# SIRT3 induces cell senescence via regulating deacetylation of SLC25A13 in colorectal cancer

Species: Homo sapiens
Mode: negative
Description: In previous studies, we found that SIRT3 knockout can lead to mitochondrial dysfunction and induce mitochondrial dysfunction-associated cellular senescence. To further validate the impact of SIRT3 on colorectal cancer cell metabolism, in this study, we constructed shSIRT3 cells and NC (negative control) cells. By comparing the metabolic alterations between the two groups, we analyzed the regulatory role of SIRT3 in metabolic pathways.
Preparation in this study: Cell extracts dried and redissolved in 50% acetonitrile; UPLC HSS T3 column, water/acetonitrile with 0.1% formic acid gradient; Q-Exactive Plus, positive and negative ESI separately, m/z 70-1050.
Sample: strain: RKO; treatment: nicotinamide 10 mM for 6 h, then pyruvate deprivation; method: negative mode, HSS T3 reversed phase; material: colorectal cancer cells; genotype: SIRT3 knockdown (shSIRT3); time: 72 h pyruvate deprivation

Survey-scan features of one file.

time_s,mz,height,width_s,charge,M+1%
678,141.5870,2.3e5,19,-,-
678,455.1730,1.9e5,26,-,-
679,497.3461,4.3e5,6,-,-
679,829.6398,3.4e5,61,-,-
679,856.6589,3.3e5,51,-,-
679,846.5296,3.0e5,17,-,-
679,702.3182,2.2e5,10,-,-
680,638.2741,1.2e6,17,1,35
680,583.3341,1.2e6,23,-,-
680,405.1721,8.1e5,28,1,27
680,616.3596,7.4e5,24,-,-
680,187.1323,7.3e5,5,-,-
680,353.0474,6.2e5,5,-,-
680,554.2865,2.8e5,74,-,-
680,793.5339,2.4e5,49,-,-
680,650.3050,1.7e5,8,-,-
681,604.3005,4.3e5,17,1,51
681,816.6092,3.6e5,49,-,-
681,763.5644,3.1e5,47,-,-
681,283.1361,3.1e5,38,-,-
681,605.3548,2.0e5,10,-,-
681,259.1539,2.0e5,5,-,-
682,597.3021,1.7e6,116,-,-
682,452.3128,6.9e5,19,1,25
682,197.0187,5.1e5,5,-,-
682,257.1747,3.5e5,6,-,-
682,496.3027,2.5e5,4,-,-
682,201.1480,2.3e5,9,-,-
683,719.5316,1.5e6,81,-,-
683,305.2472,8.6e5,20,-,-
683,779.5590,8.2e5,70,-,-
683,829.5764,7.9e5,89,-,-
683,586.3429,5.0e5,8,-,-
683,453.1775,4.8e5,27,1,32
683,415.3159,4.3e5,5,-,-
683,353.2317,4.2e5,11,-,-
683,807.5829,3.3e5,52,-,-
683,236.1040,3.3e5,4,-,-
683,791.5596,3.1e5,42,-,-
683,773.5122,3.1e5,42,-,-
683,83.0639,2.9e5,67,-,-
683,560.2966,2.5e5,6,-,-
683,424.1461,2.5e5,26,-,-
683,726.5413,2.5e5,67,-,-
683,817.5752,2.3e5,58,-,-
683,309.1701,2.0e5,5,-,-
684,814.5570,2.8e5,85,-,-
684,792.5314,2.8e5,52,-,-
684,687.5398,2.8e5,26,-,-
684,225.1482,2.6e5,4,-,-
684,171.9452,2.5e5,45,-,-
684,511.3024,2.5e5,56,-,-
684,269.1381,2.0e5,11,-,-
684,534.3543,1.8e5,14,-,-
685,598.3057,6.2e5,104,-,-
685,287.2215,5.8e5,6,-,-
685,833.6044,2.9e5,63,-,-
685,337.2371,2.2e5,19,-,-
686,424.2452,1.2e6,5,1,20
687,464.3130,1.3e6,22,1,29
687,360.2740,1.1e6,6,1,20
687,824.5413,6.3e5,68,-,-
687,852.5719,6.2e5,66,-,-
687,328.2301,3.1e5,24,-,-
687,102.9549,2.0e5,12,-,-
687,796.5100,1.8e5,42,-,-
687,89.1730,1.8e5,78,-,-
688,778.5530,2.1e6,86,-,-
688,745.5475,2.0e6,75,-,-
688,524.3335,1.9e6,19,1,27
688,749.5132,1.7e6,72,-,-
688,826.5569,1.5e6,88,1,55
688,790.5932,1.5e6,71,-,-
688,99.9239,9.9e5,79,-,-
688,832.5986,8.0e5,70,-,-
688,790.5557,7.9e5,62,-,-
688,720.5344,6.6e5,72,-,-
688,788.5781,5.3e5,61,-,-
688,850.5565,5.2e5,62,1,56
688,747.4966,4.2e5,73,-,-
688,86.2839,3.8e5,69,-,-
688,89.1746,3.6e5,85,-,-
688,89.3986,3.4e5,61,-,-
688,876.5719,2.7e5,67,-,-
688,870.5435,2.5e5,49,-,-
688,86.0599,2.1e5,51,-,-
688,819.5503,1.9e5,23,-,-
688,792.6006,1.8e5,26,-,-
689,207.1374,3.1e5,7,-,-
689,799.5293,2.6e5,76,-,-
690,580.2843,3.6e5,4,-,-
690,149.0225,1.8e5,10,-,-
690,152.0447,1.8e5,17,-,-
691,283.1902,3.0e5,31,-,-
691,213.1481,2.2e5,9,-,-
692,828.5724,1.6e6,86,-,-
692,788.5404,1.1e6,70,-,-
692,492.3076,8.5e5,18,1,28
692,720.4786,6.1e5,61,-,-
692,762.5623,4.8e5,62,-,-
